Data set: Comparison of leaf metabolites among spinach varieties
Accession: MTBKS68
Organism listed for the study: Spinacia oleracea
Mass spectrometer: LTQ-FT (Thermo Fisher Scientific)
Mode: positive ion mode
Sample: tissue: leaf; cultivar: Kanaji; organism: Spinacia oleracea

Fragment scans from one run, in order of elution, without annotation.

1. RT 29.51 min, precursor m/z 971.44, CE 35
mz,int
795.00,100.0
804.07,29.5
528.25,29.2
544.37,26.9
364.98,16.2
959.07,11.5
959.97,9.1
773.56,8.2

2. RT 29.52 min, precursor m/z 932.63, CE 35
mz,int
898.97,100.0
898.33,75.4
837.42,58.2
838.34,55.2
861.61,46.3
861.00,45.3
860.04,24.7
915.38,24.5
747.60,22.9
903.83,22.1
757.06,20.1
790.19,18.6
799.28,17.8
825.31,17.0

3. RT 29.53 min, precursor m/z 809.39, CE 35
mz,int
780.33,100.0
791.19,51.4
781.37,29.8
792.54,25.6
680.22,23.8
754.65,10.4
760.75,8.9
764.57,7.7
637.04,7.1
662.81,6.5
768.38,6.1
397.21,6.1
775.30,5.9
521.04,5.9

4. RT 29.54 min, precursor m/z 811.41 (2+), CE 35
mz,int
736.73,100.0
680.56,45.1
737.40,23.6
679.90,20.9
788.45,20.5
1165.52,18.1
666.15,13.2
722.98,13.0
793.53,11.2
1164.48,8.3
1066.51,7.5
1222.51,6.8
1166.56,6.4
1065.49,6.0

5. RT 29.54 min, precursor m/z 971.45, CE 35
mz,int
917.68,100.0
902.24,37.5
731.59,31.0
918.81,24.6
913.47,24.5
953.57,16.3

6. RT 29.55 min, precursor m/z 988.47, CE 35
mz,int
541.34,100.0
733.41,65.4
925.80,32.5
669.44,17.1
832.01,16.7
952.23,11.9

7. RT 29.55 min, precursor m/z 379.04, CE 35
mz,int
310.93,100.0
309.91,29.9

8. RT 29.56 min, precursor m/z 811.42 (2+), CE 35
mz,int
736.77,100.0
680.25,48.6
737.48,18.8
788.49,18.3
1165.48,17.4
666.22,15.6
722.80,14.6
680.92,12.5
794.02,8.8
1164.45,7.6
1222.53,7.0
723.56,6.8
1166.63,5.9
1066.48,5.7

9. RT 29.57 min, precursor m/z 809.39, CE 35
mz,int
780.43,100.0
791.22,56.3
781.48,28.9
680.53,24.1
514.65,22.4
760.22,19.7
766.12,16.6
653.19,14.3
764.32,14.2
743.63,13.4
792.36,13.3
698.33,13.1
758.53,9.7
679.48,9.6

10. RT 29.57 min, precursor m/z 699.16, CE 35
mz,int
347.12,100.0
353.08,14.4
260.10,8.8
331.06,6.8
314.12,5.0
332.08,4.4
299.00,2.3
334.96,2.2
289.17,1.4
317.13,1.4
271.16,1.2
273.11,1.2
243.11,1.2
297.14,1.0

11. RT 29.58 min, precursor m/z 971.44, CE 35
mz,int
885.40,100.0
922.98,97.8
927.85,77.1
441.21,61.3
720.44,47.8
953.70,37.9
949.95,30.8
661.41,25.6

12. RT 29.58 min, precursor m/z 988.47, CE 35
mz,int
835.43,100.0
970.32,93.0
642.34,70.2
824.50,47.7
484.52,22.0
808.38,22.0

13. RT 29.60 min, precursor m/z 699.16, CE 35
mz,int
347.10,100.0
353.00,14.1
260.08,7.3
331.02,5.3
314.05,5.0
332.17,3.7
335.04,3.0
289.04,2.5
317.13,1.9
299.03,1.6
297.17,1.6
271.19,1.6

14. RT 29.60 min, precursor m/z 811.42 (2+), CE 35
mz,int
736.74,100.0
680.50,58.4
737.43,28.6
788.50,24.0
1165.52,18.1
679.75,14.3
666.51,14.2
722.79,11.6
1066.47,9.6
793.99,9.6
1222.57,9.4
1164.54,8.9
728.03,8.2
665.90,6.2

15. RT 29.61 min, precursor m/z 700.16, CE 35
mz,int
348.14,100.0
347.13,100.0
353.08,14.8
354.03,13.9
332.02,9.4
260.06,9.2
261.03,8.9
331.11,7.4
333.09,4.6
314.16,4.0
315.19,3.1
290.13,2.7
299.10,2.2
300.07,1.9

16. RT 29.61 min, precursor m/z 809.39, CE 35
mz,int
780.44,100.0
791.40,47.9
781.40,34.2
680.32,30.2
790.25,28.4
792.11,19.7
735.60,19.2
761.00,14.9
552.36,12.9
379.13,11.2
620.40,10.2
478.14,8.7
664.39,8.6
456.16,7.8

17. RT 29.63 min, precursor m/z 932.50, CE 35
mz,int
898.34,100.0
859.93,85.1
860.82,76.5
709.03,48.6
899.39,45.1
766.75,42.7
901.13,40.1
705.39,40.0
782.37,38.6
839.40,36.9
911.72,34.9
628.91,34.3
685.25,34.3
799.56,34.1

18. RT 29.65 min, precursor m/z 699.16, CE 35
mz,int
347.07,100.0
353.07,14.7
260.07,8.9
331.04,6.4
314.12,5.4
332.12,3.6
316.97,2.4
335.06,2.3
299.04,2.2
289.01,1.4
297.08,1.0

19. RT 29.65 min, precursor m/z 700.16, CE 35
mz,int
347.09,100.0
348.04,99.2
353.04,16.0
354.02,14.2
260.13,9.4
332.08,8.6
261.11,8.1
331.16,6.1
314.13,5.8
333.15,3.8
315.13,3.0
336.09,1.9
289.13,1.7
297.04,1.6

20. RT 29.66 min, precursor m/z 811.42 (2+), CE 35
mz,int
736.96,100.0
680.23,44.1
1165.52,16.7
788.25,15.9
736.33,15.4
666.20,13.9
722.76,10.8
680.93,10.5
793.62,9.5
1164.58,8.3
1222.53,6.6
1065.45,5.8
788.95,5.7
1066.46,5.6

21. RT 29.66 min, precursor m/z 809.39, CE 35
mz,int
780.27,100.0
680.44,40.8
791.49,37.8
781.40,19.4
379.12,17.8
565.35,16.8
697.32,14.8
760.75,12.6
698.39,11.8
681.16,11.7
713.61,9.6
790.62,8.9
584.41,7.8
764.46,7.3

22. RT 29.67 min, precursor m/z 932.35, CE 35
mz,int
861.28,100.0
898.97,67.5
799.65,57.2
860.67,48.9
898.34,48.3
896.95,31.5
837.31,27.6
899.86,26.7
827.86,25.6
747.52,23.0
789.85,22.5
855.79,19.5
838.02,17.5
824.27,17.3

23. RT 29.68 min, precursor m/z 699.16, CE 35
mz,int
347.13,100.0
353.07,14.5
260.17,8.2
331.06,6.1
314.08,4.4
332.14,3.5
335.12,2.4
289.15,2.3
298.97,1.7
271.06,1.7
317.11,1.6
297.06,1.3
291.17,1.2

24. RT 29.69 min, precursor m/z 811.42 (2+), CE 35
mz,int
736.77,100.0
680.18,51.2
737.47,41.7
788.48,26.3
680.96,22.3
722.98,19.8
1165.54,17.4
666.15,15.8
1164.66,11.9
1222.51,9.8
1066.47,8.4
793.60,8.0
728.14,7.6
1166.51,6.4

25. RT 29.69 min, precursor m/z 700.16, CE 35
mz,int
348.09,100.0
347.08,90.3
352.98,15.6
353.97,13.2
332.09,12.2
260.05,11.6
261.20,7.7
331.08,7.7
314.09,5.8
315.13,4.2
334.93,3.1
333.05,3.0
271.26,2.5
299.21,2.4

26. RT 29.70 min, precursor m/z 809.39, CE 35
mz,int
780.46,100.0
680.39,60.6
791.42,55.4
781.54,36.4
652.89,18.5
790.42,16.8
741.96,15.2
698.39,13.8
600.71,13.7
553.31,12.8
764.63,11.5
552.33,9.9
681.51,9.7
792.27,9.2

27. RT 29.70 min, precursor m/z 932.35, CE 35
mz,int
898.64,100.0
860.85,95.6
766.55,46.4
831.13,25.6
767.17,24.9
874.73,23.7
912.16,22.9
911.51,22.4
747.65,20.6
570.52,17.6
891.04,12.8
887.15,11.4

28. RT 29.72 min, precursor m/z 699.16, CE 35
mz,int
347.12,100.0
352.97,12.7
260.07,8.8
331.07,6.5
314.12,4.6
332.08,3.8
335.08,3.1
299.16,2.3
289.17,2.1
271.10,1.2
297.16,1.0
286.09,1.0

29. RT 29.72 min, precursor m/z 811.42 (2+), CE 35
mz,int
736.74,100.0
680.21,70.2
737.41,52.6
681.00,22.5
1165.56,21.4
666.44,18.6
788.28,16.1
1222.59,12.7
722.75,12.6
788.93,12.2
793.70,12.2
727.94,10.7
1166.54,9.2
1065.43,8.8

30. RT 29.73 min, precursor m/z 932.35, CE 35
mz,int
861.01,100.0
898.54,80.6
896.87,42.3
899.48,39.9
860.03,33.7
885.67,24.0
917.61,23.2
861.82,18.1
781.69,18.1
894.23,17.9
851.30,15.4
901.35,13.5
747.40,12.8
844.02,12.2

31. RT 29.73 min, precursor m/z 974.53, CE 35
mz,int
955.75,100.0
706.49,89.6
842.23,85.6
812.33,59.3
798.23,56.7
916.11,37.6

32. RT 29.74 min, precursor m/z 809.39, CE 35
mz,int
780.31,100.0
791.35,51.0
781.29,32.2
760.14,24.0
680.37,20.4
742.16,15.6
790.41,14.5
774.46,13.1
679.36,13.0
735.38,12.1
733.00,10.8
725.40,10.4
379.24,10.3
583.19,9.3

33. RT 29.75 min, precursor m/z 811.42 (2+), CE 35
mz,int
736.87,100.0
680.33,50.3
788.28,16.6
1165.54,15.8
666.20,12.1
722.96,10.2
1164.52,7.7
1222.55,7.4
789.00,6.1
728.10,5.5
1066.49,5.0
793.65,4.2
1166.57,4.0
995.50,4.0

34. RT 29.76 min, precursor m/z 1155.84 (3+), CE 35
mz,int
1123.38,100.0
1126.78,98.9
1117.50,94.4
1093.63,93.0
1502.36,86.9
1141.24,42.8
1120.90,41.4
1122.75,41.1
1103.50,40.1
1135.68,37.8
1070.24,34.9
1099.67,33.8
1107.74,30.4
1079.01,29.1

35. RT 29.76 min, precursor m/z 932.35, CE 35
mz,int
898.65,100.0
865.28,70.4
789.30,47.0
643.39,45.6
860.70,42.3
909.27,42.1
859.88,38.8
794.88,38.6
799.40,37.9
747.36,35.5
905.55,33.1
767.03,31.1
893.90,30.6
714.49,25.6

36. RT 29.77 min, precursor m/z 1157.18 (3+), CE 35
mz,int
1127.03,100.0
1123.67,89.6
1117.65,79.0
1093.95,52.7
1121.58,29.9
1503.36,29.6
1118.73,29.5
1135.74,28.9
1088.28,28.2
1141.85,26.2
1070.93,26.1
1111.95,26.1
1102.92,24.7
1115.60,22.5

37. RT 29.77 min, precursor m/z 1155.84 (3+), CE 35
mz,int
1125.93,100.0
1122.84,93.7
1116.84,89.7
1501.72,78.5
1126.56,63.6
1117.94,40.3
1077.88,39.1
1135.29,36.8
1113.41,34.9
1107.74,34.7
1093.11,33.4
1064.32,31.4
1075.99,31.1
1016.80,30.4

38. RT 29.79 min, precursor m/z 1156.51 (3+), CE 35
mz,int
1123.30,100.0
1126.54,95.8
1117.41,88.8
1502.21,66.8
1120.85,50.9
1108.39,43.6
1093.41,42.8
1141.44,25.7
1135.61,18.6
1113.74,18.2
1118.37,17.5
1080.21,17.4
1639.97,16.5
1111.62,15.7

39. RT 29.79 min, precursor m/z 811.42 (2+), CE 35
mz,int
736.73,100.0
680.23,52.3
737.47,31.0
1165.53,22.7
788.34,19.3
666.22,19.0
680.94,15.5
723.07,15.1
793.69,9.0
1164.55,8.7
1066.43,7.4
1222.48,6.7
1065.39,5.9
788.98,5.7

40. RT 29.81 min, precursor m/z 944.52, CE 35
mz,int
920.79,100.0
908.51,16.7
664.40,12.0
878.32,11.1
642.81,8.9
489.39,8.0
921.78,5.9
625.29,5.7
693.33,3.5
681.12,3.4
916.23,1.8

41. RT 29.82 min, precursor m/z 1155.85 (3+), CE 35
mz,int
1126.54,100.0
1123.22,92.2
1117.35,61.9
1093.66,43.8
1120.74,27.4
1140.88,26.6
1501.79,26.1
1102.74,24.3
1135.18,19.7
1135.83,18.1
1141.58,17.8
1132.59,17.4
1502.62,17.0
1111.58,15.5

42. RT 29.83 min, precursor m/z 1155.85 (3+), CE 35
mz,int
1117.30,100.0
1126.23,99.7
1122.85,71.5
1501.73,69.0
1140.74,58.7
1084.98,56.2
1055.57,50.6
1111.12,46.1
1093.20,42.1
1135.13,41.9
1097.47,37.2
1113.48,36.1
1052.80,32.8
1050.96,32.7

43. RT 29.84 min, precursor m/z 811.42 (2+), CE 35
mz,int
736.91,100.0
680.21,43.9
788.48,19.6
680.92,15.2
1165.44,15.0
666.28,13.7
722.77,11.8
793.49,8.4
1222.58,7.8
1164.51,7.8
1066.41,7.0
728.16,6.4
1221.81,4.7
737.84,4.5

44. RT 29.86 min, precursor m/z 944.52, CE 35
mz,int
678.96,100.0
890.78,56.0
656.56,44.4
665.53,33.3
868.86,23.1
880.68,20.3

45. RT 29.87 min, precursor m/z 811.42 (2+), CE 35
mz,int
736.91,100.0
680.41,53.2
1165.50,16.3
666.57,15.6
788.26,14.4
793.51,11.6
1222.47,10.1
722.76,10.1
789.10,6.0
728.18,5.6
1221.68,5.3
1066.56,5.2
737.88,4.9
1065.55,4.7

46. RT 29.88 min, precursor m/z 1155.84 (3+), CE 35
mz,int
1123.43,100.0
1126.77,80.5
1117.40,77.1
1093.70,47.1
1141.23,46.4
1120.73,30.4
1135.46,27.7
1118.42,24.0
1103.45,23.1
1502.79,22.2
1111.83,20.7
1107.54,20.5
1132.98,19.7
1085.72,18.3

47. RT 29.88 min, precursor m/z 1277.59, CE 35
mz,int
925.40,100.0
1258.12,81.0

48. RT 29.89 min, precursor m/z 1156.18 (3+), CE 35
mz,int
1122.89,100.0
1126.21,85.4
1116.85,62.9
1087.50,45.6
1117.81,41.8
1135.17,39.7
1501.66,39.5
1111.38,33.9
1140.98,30.0
1108.75,29.3
1120.63,26.1
1064.39,26.0
1121.43,21.8
1107.83,21.1

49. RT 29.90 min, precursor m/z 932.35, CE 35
mz,int
898.56,100.0
861.19,52.9
799.54,25.7
899.52,25.0
837.43,21.9
747.86,20.3
855.10,16.4
766.59,15.5
884.48,15.1
896.37,13.9
828.35,13.7
860.28,13.6
800.39,11.6
889.38,11.3

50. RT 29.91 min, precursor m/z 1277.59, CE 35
mz,int
809.01,100.0

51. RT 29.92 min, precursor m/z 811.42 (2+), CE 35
mz,int
736.77,100.0
680.22,62.2
737.48,30.0
788.54,21.8
722.93,18.2
1165.50,15.1
680.98,14.4
666.17,13.9
1164.56,8.5
793.53,8.0
1222.52,6.2
728.03,6.2
1066.50,6.1
1166.56,5.1

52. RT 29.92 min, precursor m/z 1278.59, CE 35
mz,int
1259.98,100.0

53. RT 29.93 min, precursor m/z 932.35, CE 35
mz,int
898.68,100.0
860.87,57.9
861.48,29.9
837.47,29.0
865.57,18.2
896.77,17.7
899.49,17.3
766.76,15.4
827.76,12.2
829.91,11.2
688.48,11.1
747.57,11.0
714.36,10.2
656.75,9.6

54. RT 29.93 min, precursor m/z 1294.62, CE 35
mz,int
1054.20,100.0
1026.84,31.3
831.04,15.0
969.30,12.7

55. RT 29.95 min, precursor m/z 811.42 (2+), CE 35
mz,int
736.77,100.0
680.19,50.7
737.39,24.3
1165.58,19.8
723.00,18.6
681.01,16.8
788.40,16.7
666.22,13.2
793.66,9.5
1164.51,8.9
1066.53,8.6
1222.51,6.4
666.82,5.9
728.04,5.1

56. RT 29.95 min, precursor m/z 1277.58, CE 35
mz,int
1240.86,100.0
1112.50,44.9
898.42,26.9
705.19,25.9

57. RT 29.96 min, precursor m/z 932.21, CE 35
mz,int
898.47,100.0
762.32,24.9
837.07,20.1
865.44,19.5
900.40,14.7
682.27,11.3
770.08,9.6
733.56,7.8
560.39,7.7
731.87,7.3
554.88,7.2
332.14,7.1
767.07,6.4
862.89,6.4

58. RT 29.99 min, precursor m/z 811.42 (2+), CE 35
mz,int
736.76,100.0
680.24,48.8
737.45,26.4
723.00,20.7
1165.53,17.3
666.49,16.6
788.24,15.3
680.92,11.8
1222.54,9.6
788.95,8.3
1164.54,8.3
1066.50,6.4
794.00,5.8
1166.40,5.4

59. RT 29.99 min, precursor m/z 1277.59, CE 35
mz,int
548.30,100.0
1097.41,35.4
925.49,28.1

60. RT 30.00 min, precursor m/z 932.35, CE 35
mz,int
899.21,100.0
860.97,65.4
909.14,25.9
827.73,24.4
747.49,21.4
768.41,19.5
892.40,19.0
846.52,17.5
842.28,14.4
900.46,14.1
433.28,13.7
911.67,12.0
651.30,11.3
611.37,10.7

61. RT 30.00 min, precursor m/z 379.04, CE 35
mz,int
310.94,100.0
309.98,32.2

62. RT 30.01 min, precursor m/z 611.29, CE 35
mz,int
450.28,100.0
449.17,73.7
399.33,69.6
398.24,60.8
579.23,41.2
397.26,39.7
448.18,23.1
437.09,13.3
438.16,12.2
195.18,12.0
370.27,9.9
196.18,9.8
367.25,9.2
366.25,8.3

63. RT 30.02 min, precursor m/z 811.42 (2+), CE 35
mz,int
736.76,100.0
680.26,55.5
737.42,31.6
788.49,23.1
666.49,19.0
1165.48,18.6
680.96,17.9
723.00,14.5
793.64,10.2
1222.55,7.9
1164.48,7.1
1166.64,4.9
1066.57,4.6
1065.48,4.4

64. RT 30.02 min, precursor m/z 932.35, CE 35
mz,int
899.06,100.0
865.35,60.6
584.89,57.1
850.59,27.3
314.11,23.8
567.77,23.7
436.40,20.3
332.23,18.7
539.42,17.9
712.66,14.9
763.25,13.8
914.30,9.1
503.40,4.0
757.01,4.0

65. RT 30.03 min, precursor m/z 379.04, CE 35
mz,int
310.93,100.0
309.95,38.1

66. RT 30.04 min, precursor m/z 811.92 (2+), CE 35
mz,int
737.41,100.0
680.96,38.1
680.23,24.2
736.60,23.9
788.79,18.7
794.15,14.1
1166.51,13.4
1165.47,12.2
723.39,11.7
1164.64,6.2
728.30,5.7
666.97,5.6
1066.50,5.4
789.45,5.4

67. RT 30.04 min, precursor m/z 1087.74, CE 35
mz,int
861.11,100.0
898.44,75.3
651.23,63.0
917.99,57.8
929.98,53.7
809.18,49.4
985.86,45.9
1032.05,45.3
813.35,32.8
852.00,30.7
900.00,29.8
1002.25,27.3
776.71,26.8
967.54,26.7

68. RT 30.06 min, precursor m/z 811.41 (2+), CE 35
mz,int
736.91,100.0
680.53,41.0
788.46,17.2
679.89,16.8
1165.55,15.7
722.97,13.3
666.12,11.8
794.04,7.4
1164.50,7.4
1222.55,6.6
1066.47,6.4
728.08,6.2
793.24,5.3
1065.46,4.8

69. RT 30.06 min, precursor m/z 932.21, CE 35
mz,int
898.77,100.0
861.16,42.7
766.51,33.3
788.95,19.8
837.68,19.3
800.88,18.8
896.90,15.3
662.05,14.9
767.46,14.8
679.70,13.0
714.33,12.3
899.71,12.3
912.03,11.5
888.72,11.3

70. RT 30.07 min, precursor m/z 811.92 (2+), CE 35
mz,int
737.44,100.0
680.86,48.2
736.65,31.9
788.89,18.9
680.12,18.3
794.16,18.2
666.67,16.3
1166.49,14.9
723.17,13.2
1165.46,10.4
1223.59,8.3
1067.53,7.7
789.56,7.0
728.66,5.5

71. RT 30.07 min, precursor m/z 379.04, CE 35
mz,int
310.98,100.0
309.99,30.8

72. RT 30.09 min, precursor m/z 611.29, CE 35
mz,int
450.26,100.0
399.22,79.7
398.23,65.1
449.24,64.7
579.12,50.4
397.20,37.4
448.22,18.2
367.32,10.9
438.19,10.5
195.15,9.3
366.23,8.8
437.13,8.6
436.16,7.9
369.20,7.7

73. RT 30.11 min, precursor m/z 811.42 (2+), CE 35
mz,int
736.91,100.0
680.36,49.0
788.50,20.5
1165.65,11.4
722.77,10.9
793.73,8.9
1164.51,8.2
1222.49,7.0
666.27,6.6
1066.40,4.5
723.49,4.1
1166.60,4.0
728.50,3.9
1221.65,3.6

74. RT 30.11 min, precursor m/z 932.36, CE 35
mz,int
898.50,100.0
860.60,88.6
861.84,69.9
828.21,57.7
899.62,42.9
804.00,30.9
332.27,29.7
733.80,27.6
344.96,26.6
875.69,22.2
896.90,20.0
892.69,19.4
837.49,19.4
724.56,18.6

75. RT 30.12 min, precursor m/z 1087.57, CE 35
mz,int
917.64,100.0
860.58,91.3
1052.53,59.2
794.72,50.4
870.85,50.3
898.32,44.8
553.33,44.0
799.40,42.3
947.54,41.9
1007.46,41.8
851.32,40.7
1045.02,40.3
884.70,39.7
539.52,38.3

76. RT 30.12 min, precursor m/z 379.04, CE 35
mz,int
310.94,100.0
309.98,31.1

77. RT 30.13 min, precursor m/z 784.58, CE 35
mz,int
553.39,100.0
502.39,81.2
400.06,69.3
563.82,46.8
775.09,38.3
647.09,30.8
484.44,19.7
504.25,19.7
740.67,19.0
690.62,18.7
725.07,17.2
601.87,11.2
766.47,8.4
491.29,8.1

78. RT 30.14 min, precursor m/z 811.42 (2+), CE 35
mz,int
736.91,100.0
680.17,36.5
1165.53,16.8
680.92,15.0
788.27,14.3
666.19,12.5
722.82,12.0
793.67,10.4
1164.70,9.1
728.02,7.3
789.02,6.7
1222.67,6.5
1066.43,5.9
723.52,5.4

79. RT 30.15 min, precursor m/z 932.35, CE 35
mz,int
859.85,100.0
879.96,80.9
898.52,74.8
861.10,74.6
318.23,42.9
911.55,34.9
575.37,30.6
459.15,21.1
899.32,19.0
875.62,8.7
918.03,7.2

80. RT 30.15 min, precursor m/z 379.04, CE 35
mz,int
310.95,100.0
309.98,28.0

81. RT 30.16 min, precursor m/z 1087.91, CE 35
mz,int
899.09,100.0
861.09,76.1
917.53,40.6
766.55,31.2
885.69,28.6
747.67,28.2
898.41,28.0
1066.93,27.5
929.70,26.6
1042.11,26.3
1022.41,25.3
665.60,23.9
822.14,23.6
1069.79,23.5

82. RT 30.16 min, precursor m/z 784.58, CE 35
mz,int
688.84,100.0
502.54,76.0
766.07,74.1
601.40,48.4
504.29,47.4
520.24,44.1
577.49,38.9
330.51,38.5
604.69,36.4
712.13,27.3
741.47,24.4
610.45,24.3
442.41,23.9
522.57,19.7

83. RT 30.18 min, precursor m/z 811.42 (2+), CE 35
mz,int
736.90,100.0
680.20,47.0
1165.50,19.0
666.20,15.9
680.82,14.8
788.28,13.7
722.70,11.9
1222.52,10.1
793.62,9.4
788.93,8.4
1164.47,7.7
1066.52,7.5
666.98,6.4
1166.50,5.8

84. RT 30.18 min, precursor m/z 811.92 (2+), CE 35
mz,int
737.55,100.0
736.89,63.1
680.92,52.9
680.17,27.5
788.77,22.6
1166.59,21.7
723.20,17.6
666.74,15.9
794.09,13.9
1165.50,13.7
728.56,10.5
1223.47,10.3
789.46,7.9
1066.58,7.1

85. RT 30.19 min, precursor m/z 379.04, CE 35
mz,int
310.93,100.0
309.99,32.8

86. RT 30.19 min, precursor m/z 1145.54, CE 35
mz,int
1084.40,100.0
641.01,15.7

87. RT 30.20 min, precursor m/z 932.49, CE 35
mz,int
898.89,100.0
860.68,56.0
899.66,51.6
896.74,48.1
799.70,47.8
766.37,47.7
747.61,39.0
861.68,35.0
865.48,31.5
757.06,28.2
837.53,25.7
805.15,22.8
884.96,22.1
714.89,21.8

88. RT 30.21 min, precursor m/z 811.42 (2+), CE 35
mz,int
736.92,100.0
680.16,37.5
1165.55,14.4
666.33,14.3
680.91,11.2
788.54,10.8
722.85,8.5
1222.53,7.1
1164.46,6.4
793.64,5.0
1166.54,4.6
1066.58,4.6
723.53,3.9
1065.48,3.6

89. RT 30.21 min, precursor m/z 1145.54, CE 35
mz,int
1127.91,100.0
1117.66,76.8
1143.62,67.5
809.23,33.2
821.24,29.2

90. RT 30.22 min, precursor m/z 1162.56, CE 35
mz,int
1131.21,100.0
570.00,56.7
1051.07,54.3
803.46,54.2

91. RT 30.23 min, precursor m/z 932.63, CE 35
mz,int
898.57,100.0
845.76,66.1
837.30,61.8
912.02,47.4
884.91,37.5
861.15,33.3
855.25,32.8
831.03,31.3
889.01,30.7
851.41,20.7
842.38,18.6
869.16,18.2
664.81,15.8
814.85,15.5
